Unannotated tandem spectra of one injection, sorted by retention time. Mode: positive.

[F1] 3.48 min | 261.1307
  261.1286 ... 1000
  259.2924 ... 103
  259.1170 ... 147
  241.2806 ... 90
  228.8970 ... 46
  198.0310 ... 74
  166.0637 ... 103
  133.0833 ... 67

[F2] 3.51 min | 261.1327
  261.1320 ... 1000
  259.1110 ... 118
  238.8779 ... 59
  121.0507 ... 92

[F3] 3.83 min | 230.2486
  230.2508 ... 1000
  212.2395 ... 104
  208.9365 ... 62
  181.0359 ... 72
  153.9929 ... 31

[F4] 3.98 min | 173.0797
  173.0803 ... 1000
  137.9605 ... 102
  131.0418 ... 49
  104.9471 ... 78
  86.9548 ... 110

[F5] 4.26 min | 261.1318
  261.1317 ... 1000
  259.1179 ... 79
  254.9059 ... 100
  251.9462 ... 82
  218.8657 ... 73
  190.9674 ... 112
  86.0611 ... 118

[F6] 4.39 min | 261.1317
  259.1192 ... 956
  246.8466 ... 756
  244.1712 ... 445
  236.8957 ... 1000
  198.8913 ... 356
  173.0348 ... 711
  116.9688 ... 778

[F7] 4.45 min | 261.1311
  261.1312 ... 1000
  220.1100 ... 53
  215.9144 ... 144
  145.0486 ... 154

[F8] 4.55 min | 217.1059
  217.1070 ... 1000
  208.2413 ... 112
  194.9431 ... 63

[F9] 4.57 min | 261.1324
  261.1298 ... 1000
  254.9134 ... 72
  220.9014 ... 66
  201.1279 ... 60
  195.0176 ... 92
  101.0608 ... 112
  90.9465 ... 89

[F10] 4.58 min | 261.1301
  261.1312 ... 1000
  243.1236 ... 129
  231.2545 ... 132

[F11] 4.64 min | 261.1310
  261.1331 ... 1000
  259.1312 ... 137
  244.1685 ... 104
  208.8860 ... 174

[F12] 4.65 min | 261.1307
  261.1302 ... 1000
  259.1158 ... 97
  255.9044 ... 147
  233.9055 ... 97
  218.9979 ... 115
  213.9667 ... 47
  121.9453 ... 35

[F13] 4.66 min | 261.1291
  261.1303 ... 1000
  259.1183 ... 74
  255.8969 ... 41
  201.1105 ... 82
  149.1316 ... 85
  74.9367 ... 103

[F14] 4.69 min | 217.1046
  217.1058 ... 1000
  211.1058 ... 74
  211.0195 ... 98
  193.0191 ... 86
  174.1913 ... 111
  152.9507 ... 40
  143.0710 ... 95
  132.0575 ... 98
  116.9772 ... 111
  103.0399 ... 92

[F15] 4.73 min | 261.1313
  261.1331 ... 1000
  147.0748 ... 100
  90.9766 ... 95

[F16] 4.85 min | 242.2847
  242.2870 ... 1000
  227.1629 ... 100
  183.1748 ... 139
  179.9787 ... 71
  172.8190 ... 142
  96.0776 ... 68
  85.0998 ... 53

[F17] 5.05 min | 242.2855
  242.2860 ... 1000
  239.9160 ... 75
  141.0514 ... 141
  99.1160 ... 100
  85.1011 ... 138
  84.0452 ... 94

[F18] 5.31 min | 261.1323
  261.1328 ... 1000
  254.9108 ... 91
  249.8839 ... 99
  231.2907 ... 135

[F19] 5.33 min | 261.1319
  261.1339 ... 1000
  259.1186 ... 176
  248.9177 ... 107
  236.8730 ... 53
  225.1822 ... 79
  216.1640 ... 120
  174.9026 ... 69

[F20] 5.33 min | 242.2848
  242.2839 ... 1000
  149.1386 ... 83

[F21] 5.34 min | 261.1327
  259.2495 ... 600
  259.1138 ... 1000
  208.2166 ... 644
  195.1479 ... 356

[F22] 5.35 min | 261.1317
  261.1321 ... 1000
  259.2842 ... 114
  182.4403 ... 179

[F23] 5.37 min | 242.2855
  242.2875 ... 1000
  218.8708 ... 77
  210.9283 ... 103
  169.1933 ... 94
  160.9383 ... 94
  85.0993 ... 115

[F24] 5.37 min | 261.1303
  261.1317 ... 1000
  259.1139 ... 74
  220.9076 ... 64
  182.1992 ... 84
  145.0245 ... 87

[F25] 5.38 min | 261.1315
  261.1305 ... 1000
  259.1129 ... 62
  236.8898 ... 79
  197.8226 ... 89

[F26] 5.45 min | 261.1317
  261.1328 ... 1000
  246.9045 ... 63
  245.0874 ... 69
  235.9155 ... 24

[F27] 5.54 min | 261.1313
  261.1351 ... 1000
  188.1046 ... 91
  107.0507 ... 100

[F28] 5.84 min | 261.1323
  261.1288 ... 1000
  259.1163 ... 281
  223.1395 ... 62

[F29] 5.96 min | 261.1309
  261.1325 ... 1000
  259.1199 ... 280
  175.1411 ... 121

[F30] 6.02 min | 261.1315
  261.1331 ... 1000
  259.1280 ... 125
  215.1201 ... 94
  119.0857 ... 49

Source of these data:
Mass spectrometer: maXis
Study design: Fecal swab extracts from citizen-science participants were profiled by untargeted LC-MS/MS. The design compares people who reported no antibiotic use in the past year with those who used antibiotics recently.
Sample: run type: blank; method: RP C18 LC-MS/MS positive, maXis qTOF
Project: AMG 500 antibiotics 09222016
